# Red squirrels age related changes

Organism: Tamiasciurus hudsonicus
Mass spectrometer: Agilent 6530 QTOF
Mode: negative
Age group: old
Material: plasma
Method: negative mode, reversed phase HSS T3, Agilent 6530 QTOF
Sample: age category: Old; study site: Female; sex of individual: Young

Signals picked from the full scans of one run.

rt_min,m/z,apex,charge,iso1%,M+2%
11.51,235.925,1.2e3,-,-,-
11.54,447.206,1.8e3,1,28,-
11.57,207.050,1.3e3,-,-,-
11.58,243.123,3.7e3,-,-,-
11.58,173.118,1.9e3,-,-,-
11.61,199.097,3.9e3,-,-,-
11.64,525.234,5.2e3,1,29,-
11.66,242.945,1.7e3,-,-,-
11.68,207.931,1.5e3,-,-,-
11.69,345.155,2.6e3,1,17,-
11.69,427.180,1.8e3,1,25,28
11.70,527.250,1.9e3,1,41,-
11.72,243.123,1.4e3,-,-,-
11.73,203.129,1.6e3,-,-,-
11.78,219.846,1.6e3,-,-,-
11.79,507.222,1.3e3,-,-,-
11.87,829.305,1.4e3,2,74,-
11.90,242.946,1.4e3,-,-,-
11.95,215.867,1.4e3,-,-,-
11.99,178.977,2.6e3,-,-,-
11.99,130.953,1.2e3,-,-,-
12.00,245.139,2.7e3,-,-,-
12.00,427.179,2.3e3,-,-,-
12.01,273.171,4.5e3,1,16,-
12.02,243.123,4.4e3,1,17,-
12.03,359.126,4.1e3,-,-,-
12.07,389.124,5.3e3,1,23,-
12.07,405.176,2.7e3,1,26,-
12.08,553.234,5.2e3,1,33,7
12.10,397.060,1.4e3,-,-,-
12.11,347.150,4.4e3,1,28,-
12.18,215.869,1.5e3,-,-,-
12.20,209.834,1.3e3,-,-,-
12.22,242.944,1.5e3,-,-,-
12.26,273.170,1.7e3,-,-,-
12.28,527.250,6.0e3,1,33,13
12.29,225.071,1.2e3,-,-,-
12.32,199.097,3.9e3,-,-,-
12.34,207.051,1.2e3,-,-,-
12.39,110.976,1.2e3,-,-,-
12.40,509.240,4.3e3,1,33,-
12.40,525.234,2.3e3,1,41,-
12.41,511.253,1.3e3,-,-,-
12.42,451.126,1.7e3,-,-,-
12.42,130.949,1.3e3,-,-,-
12.46,214.144,2.3e3,-,-,-
12.46,171.102,1.6e3,-,-,-
12.47,527.249,2.8e3,1,28,-
12.52,513.269,1.7e3,1,27,-
12.55,130.953,1.3e3,-,-,-
12.57,242.944,1.7e3,-,-,-
12.57,207.049,1.3e3,-,-,-
12.59,417.196,1.8e3,-,-,-
12.61,427.162,3.5e3,1,27,-
12.63,413.146,1.5e3,-,-,-
12.64,171.102,1.5e3,-,-,-
12.66,248.960,1.3e3,-,-,-
12.69,669.349,3.7e3,1,45,18
12.70,541.265,3.8e3,1,31,-
12.71,511.255,5.7e3,1,30,-
12.72,525.235,3.3e3,1,28,-
12.74,317.197,1.6e3,-,-,-
12.77,527.251,1.6e3,1,33,-
12.77,373.150,8.0e3,1,20,8
12.78,507.223,5.5e3,1,27,16
12.78,207.049,1.3e3,-,-,-
12.81,423.203,6.9e3,1,28,6
12.81,413.173,5.0e3,1,24,36
12.82,130.948,1.6e3,-,-,-
12.83,130.951,1.3e3,-,-,-
12.84,217.865,1.2e3,-,-,-
12.89,134.866,2.3e3,-,-,-
12.90,525.235,2.2e3,1,36,-
12.91,219.847,1.6e3,-,-,-
12.92,451.125,6.1e3,1,25,-
12.93,157.086,2.5e3,-,-,-
12.94,509.239,5.7e3,1,33,-
12.97,146.939,1.2e3,-,-,-
12.98,201.113,2.4e3,-,-,-
13.01,173.118,4.3e3,1,14,-
13.01,385.169,3.3e3,-,-,-
13.01,273.171,1.6e3,1,29,-
13.02,185.117,1.2e3,-,-,-
13.03,130.953,1.4e3,-,-,-
13.07,248.963,1.2e3,-,-,-
13.11,441.160,1.2e3,-,-,-
13.12,579.244,1.6e3,-,-,-
13.13,190.928,2.0e3,-,-,-
13.13,130.951,1.4e3,-,-,-
13.14,507.224,4.4e3,1,35,-
13.15,331.155,1.9e3,-,-,-
13.15,242.946,1.5e3,-,-,-
13.19,219.845,1.5e3,-,-,-
13.20,509.238,1.7e3,1,33,-
13.21,357.157,1.5e3,-,-,-
13.22,537.234,6.3e3,1,37,-
13.22,209.094,3.6e3,-,-,-
13.25,541.196,2.2e3,1,31,-
13.28,207.930,1.5e3,-,-,-
13.28,200.128,1.5e3,-,-,-
13.28,227.091,1.5e3,-,-,-
13.30,130.948,1.8e3,-,-,-
13.32,146.941,1.3e3,-,-,-
13.34,235.095,1.5e3,-,-,-
13.35,207.051,1.4e3,-,-,-
13.37,215.870,1.3e3,-,-,-
13.37,221.843,1.3e3,-,-,-
13.38,511.254,2.0e3,1,37,-
13.44,427.163,2.1e3,-,-,-
13.51,223.097,1.9e3,-,-,-
13.54,164.927,2.0e3,-,-,-
13.55,530.279,2.2e3,-,-,-
13.57,523.220,1.6e3,1,33,-
13.57,411.235,1.5e3,1,28,-
13.59,405.192,3.0e3,1,20,-
13.59,229.145,2.4e3,-,-,-
13.60,395.163,4.5e3,1,23,39
13.60,273.170,1.3e3,-,-,-
13.61,381.160,1.6e3,-,-,-
13.66,341.126,1.7e3,-,-,-
13.67,513.270,5.3e3,1,31,9
13.68,169.087,3.0e3,1,13,-
13.68,213.113,1.9e3,-,-,-
13.68,173.117,1.4e3,-,-,-
13.68,199.134,4.5e3,-,-,-
13.68,134.868,1.6e3,-,-,-
13.70,429.212,1.4e3,1,34,-
13.72,209.834,1.6e3,-,-,-
13.73,511.255,4.0e3,1,41,-
13.75,185.118,2.9e3,-,-,-
13.78,219.847,1.7e3,-,-,-
13.78,525.245,1.4e3,-,-,-
13.83,219.850,1.4e3,-,-,-
13.84,669.347,1.6e3,-,-,-
13.86,134.867,1.6e3,-,-,-
13.87,495.259,1.5e3,-,-,-
13.93,199.133,2.0e3,-,-,-
13.95,134.865,1.5e3,-,-,-
13.97,235.927,1.3e3,-,-,-
13.98,207.930,1.5e3,-,-,-
14.02,513.271,7.4e3,1,32,-
14.02,511.255,2.0e3,1,33,-
14.03,263.070,1.5e3,-,-,-
14.03,525.267,1.4e3,1,34,-
14.04,424.198,3.2e3,1,30,-
14.04,349.203,1.8e3,1,27,-
14.07,269.839,1.4e3,-,-,-
14.07,259.816,1.3e3,-,-,-
14.08,665.317,1.8e3,1,32,-
14.08,689.302,6.7e3,1,39,-
14.08,669.342,1.4e3,-,-,-
14.09,229.145,2.7e3,-,-,-
14.09,134.865,1.6e3,-,-,-
14.10,242.945,1.7e3,-,-,-
14.11,161.045,1.5e3,-,-,-
14.13,561.232,4.2e3,1,37,11
14.13,709.268,2.3e3,1,44,-
14.13,551.203,1.8e3,1,33,38
14.13,509.239,1.3e3,-,-,-
14.13,183.102,1.6e3,-,-,-
14.16,134.869,1.8e3,-,-,-
14.17,157.086,2.1e3,-,-,-
14.20,523.220,2.1e3,1,28,-
14.21,491.228,3.6e3,1,30,-
14.23,134.865,1.7e3,-,-,-
14.28,669.341,1.9e3,1,30,-
14.28,525.242,1.5e3,1,31,43
14.28,134.871,1.5e3,-,-,-
14.30,269.139,1.6e3,-,-,-
14.32,265.851,1.7e3,-,-,-
14.33,668.336,5.4e3,-,-,-
14.33,342.132,1.8e3,2,32,-
14.35,228.160,3.3e3,-,-,-
14.35,343.141,2.1e3,-,-,-
14.35,213.113,1.2e3,-,-,-
14.36,685.273,2.5e3,1,35,-
14.36,343.138,2.5e3,-,-,-
14.36,479.177,2.1e3,1,31,-
14.36,246.153,2.0e3,-,-,-
14.38,344.148,2.7e3,2,42,-
14.38,219.847,1.7e3,-,-,-
14.38,711.284,4.5e3,1,36,15
14.40,134.868,1.7e3,-,-,-
14.40,351.218,1.2e3,-,-,-
14.41,509.239,1.7e3,-,-,-
14.43,387.166,1.2e3,-,-,-
14.46,493.243,1.9e3,-,-,-
14.47,173.117,1.6e3,-,-,-
14.47,207.931,1.4e3,-,-,-
14.48,735.320,1.4e3,-,-,-
14.50,515.286,6.4e3,1,31,8
14.50,514.284,1.7e3,-,-,-
14.54,134.868,1.7e3,-,-,-
14.57,507.223,2.1e3,1,33,-
14.57,187.134,1.4e3,-,-,-
14.57,505.208,1.3e3,1,27,-
14.57,207.050,1.2e3,-,-,-
14.58,523.221,2.6e3,1,29,-
14.58,288.618,1.2e3,-,-,-
14.59,639.339,4.0e3,1,35,-
